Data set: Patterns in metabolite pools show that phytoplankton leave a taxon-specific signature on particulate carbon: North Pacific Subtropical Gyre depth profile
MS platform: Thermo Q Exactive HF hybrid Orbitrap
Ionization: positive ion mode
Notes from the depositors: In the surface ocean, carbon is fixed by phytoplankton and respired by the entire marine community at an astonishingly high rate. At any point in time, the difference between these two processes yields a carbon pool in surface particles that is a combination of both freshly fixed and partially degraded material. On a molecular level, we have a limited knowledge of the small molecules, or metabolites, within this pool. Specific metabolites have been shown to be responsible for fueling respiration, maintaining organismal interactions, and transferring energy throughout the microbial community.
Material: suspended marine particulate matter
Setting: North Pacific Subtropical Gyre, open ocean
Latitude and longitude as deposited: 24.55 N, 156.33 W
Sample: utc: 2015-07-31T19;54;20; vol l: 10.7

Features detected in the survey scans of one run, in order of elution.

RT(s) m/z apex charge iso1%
47 167.566 1.5e5 - -
47 207.171 1.5e5 - -
47 362.770 1.4e5 - -
47 146.129 1.0e5 - -
47 172.108 9.7e4 - -
48 233.150 4.4e5 - -
48 150.059 3.1e5 - -
48 216.081 2.2e5 - -
48 271.129 1.9e5 - -
48 147.053 1.8e5 - -
48 176.033 1.3e5 - -
48 329.171 1.2e5 - -
48 173.127 1.0e5 - -
48 318.166 9.4e4 - -
48 246.964 5.9e5 - -
48 129.053 3.1e5 - -
48 152.141 3.0e5 - -
48 176.066 3.0e5 - -
48 304.922 2.4e5 - -
48 146.093 2.1e5 - -
48 248.961 2.1e5 - -
48 300.036 1.8e5 - -
48 306.919 1.7e5 - -
48 229.079 1.6e5 - -
48 276.156 1.2e5 - -
48 362.881 1.1e5 - -
48 110.072 1.1e5 - -
48 300.897 1.1e5 - -
48 194.632 1.0e5 - -
48 223.057 5.6e5 - -
48 260.197 4.7e5 - -
48 260.161 4.3e5 - -
48 114.067 3.6e5 - -
48 198.008 3.4e5 - -
48 200.041 3.3e5 - -
48 232.061 2.9e5 - -
48 244.014 2.9e5 - -
48 242.939 2.8e5 - -
48 191.034 2.6e5 - -
48 239.034 2.0e5 - -
48 243.059 2.0e5 - -
48 159.113 1.9e5 - -
48 156.077 1.8e5 - -
48 177.051 1.7e5 - -
48 185.049 1.7e5 - -
48 228.036 1.6e5 - -
48 282.928 1.5e5 - -
48 274.188 1.4e5 - -
48 224.982 1.3e5 - -
48 187.009 1.3e5 - -
48 116.082 1.2e5 - -
48 208.065 1.2e5 - -
48 246.011 1.1e5 - -
48 338.950 1.0e5 - -
48 174.118 1.0e5 - -
48 166.121 9.0e4 - -
49 167.074 5.3e5 - -
49 123.056 4.4e5 - -
49 266.075 3.7e5 - -
49 208.653 3.6e5 2 20
49 255.098 3.4e5 - -
49 122.072 3.3e5 - -
49 102.056 3.1e5 - -
49 200.076 2.8e5 - -
49 156.984 2.7e5 - -
49 219.171 2.4e5 - -
49 296.047 2.0e5 - -
49 239.989 1.6e5 - -
49 148.061 1.6e5 - -
49 165.051 1.6e5 - -
49 246.091 1.2e5 - -
49 465.122 1.1e5 - -
49 213.135 1.0e5 - -
49 206.037 5.6e5 - -
49 208.530 5.4e5 - -
49 141.047 4.5e5 - -
49 136.001 3.5e5 - -
49 237.032 3.5e5 - -
49 142.007 3.4e5 - -
49 213.124 3.2e5 - -
49 214.026 3.1e5 - -
49 234.539 2.9e5 - -
49 216.518 2.8e5 - -
49 119.988 2.3e5 - -
49 166.086 2.2e5 - -
49 217.535 2.2e5 - -
49 449.994 2.1e5 - -
49 454.979 2.0e5 - -
49 183.034 2.0e5 - -
49 443.013 1.8e5 - -
49 215.042 1.7e5 - -
49 126.067 1.7e5 - -
49 411.067 1.6e5 - -
49 438.028 1.6e5 - -
49 421.031 1.5e5 - -
49 230.139 1.5e5 - -
49 432.030 1.4e5 - -
49 115.958 1.0e5 - -
49 339.069 7.2e4 - -
49 256.821 5.4e5 - -
49 254.824 3.6e5 - -
49 292.785 3.3e5 - -
49 261.145 3.2e5 - -
49 260.936 2.8e5 - -
49 294.782 2.2e5 - -
49 290.788 2.1e5 - -
49 221.084 2.0e5 - -
49 372.739 1.7e5 - -
49 99.980 1.6e5 - -
49 248.953 1.4e5 - -
49 174.871 1.4e5 - -
49 250.804 1.3e5 - -
49 173.916 1.2e5 - -
49 200.963 1.2e5 - -
49 97.040 1.0e5 - -
49 159.936 1.0e5 - -
49 169.978 9.8e4 - -
49 296.780 9.5e4 - -
49 248.807 9.5e4 - -
49 209.048 8.6e4 - -
49 288.851 7.6e4 - -
49 257.985 7.5e4 - -
50 314.780 2.6e5 - -
50 689.213 2.2e5 - -
50 345.103 2.1e5 - -
50 352.741 1.9e5 - -
50 280.838 1.8e5 - -
50 316.777 1.7e5 - -
50 312.783 1.6e5 - -
50 232.830 1.5e5 - -
50 171.993 1.3e5 - -
50 430.697 1.2e5 - -
50 374.736 1.2e5 - -
50 192.846 1.1e5 - -
50 275.853 1.1e5 - -
50 175.949 1.0e5 - -
50 221.942 9.4e4 - -
50 200.859 8.9e4 - -
50 418.731 8.1e4 - -
50 370.742 7.6e4 - -
50 199.988 7.5e4 - -
50 140.082 4.0e5 - -
50 142.098 2.8e5 - -
50 258.818 2.4e5 - -
50 109.077 2.3e5 - -
50 350.744 2.3e5 - -
50 285.145 1.7e5 - -
50 176.868 1.5e5 - -
50 224.876 1.3e5 - -
50 217.894 1.2e5 - -
50 115.051 1.2e5 - -
50 137.082 1.2e5 - -
50 215.897 1.2e5 - -
50 150.103 9.5e4 - -
50 410.700 9.0e4 - -
50 128.951 8.8e4 - -
50 231.875 8.4e4 - -
50 180.062 8.3e4 - -
50 166.916 7.4e4 - -
50 267.918 7.2e4 - -
50 166.046 7.1e4 - -
50 156.102 6.7e4 - -
50 124.087 5.0e5 - -
50 154.990 4.7e5 - -
50 103.087 3.9e5 - -
50 99.056 3.9e5 - -
50 119.082 3.0e5 - -
50 117.066 2.4e5 - -
50 127.087 2.1e5 - -
50 282.835 1.2e5 - -
50 139.098 1.2e5 - -
50 308.763 1.0e5 - -
50 338.797 9.8e4 - -
50 258.981 8.1e4 - -
50 133.061 6.4e4 - -
50 246.853 5.0e4 - -
51 96.045 5.2e5 - -
51 112.087 1.5e5 - -
51 198.965 1.4e5 - -
51 144.113 1.4e5 - -
51 340.794 1.0e5 - -
51 408.703 1.0e5 - -
51 180.895 9.7e4 - -
51 167.129 9.5e4 - -
51 432.694 9.1e4 - -
51 394.819 8.0e4 - -
51 169.145 7.5e4 - -
51 468.659 6.6e4 - -
51 396.816 6.1e4 - -
51 302.917 5.7e4 - -
51 488.656 5.6e4 - -
51 196.108 5.6e4 - -
51 185.024 5.4e4 - -
51 244.958 4.7e5 1 25
51 186.113 3.8e5 - -
51 222.879 3.6e5 - -
51 142.939 3.2e5 - -
51 234.827 2.1e5 - -
51 268.872 1.8e5 - -
51 95.061 1.3e5 - -
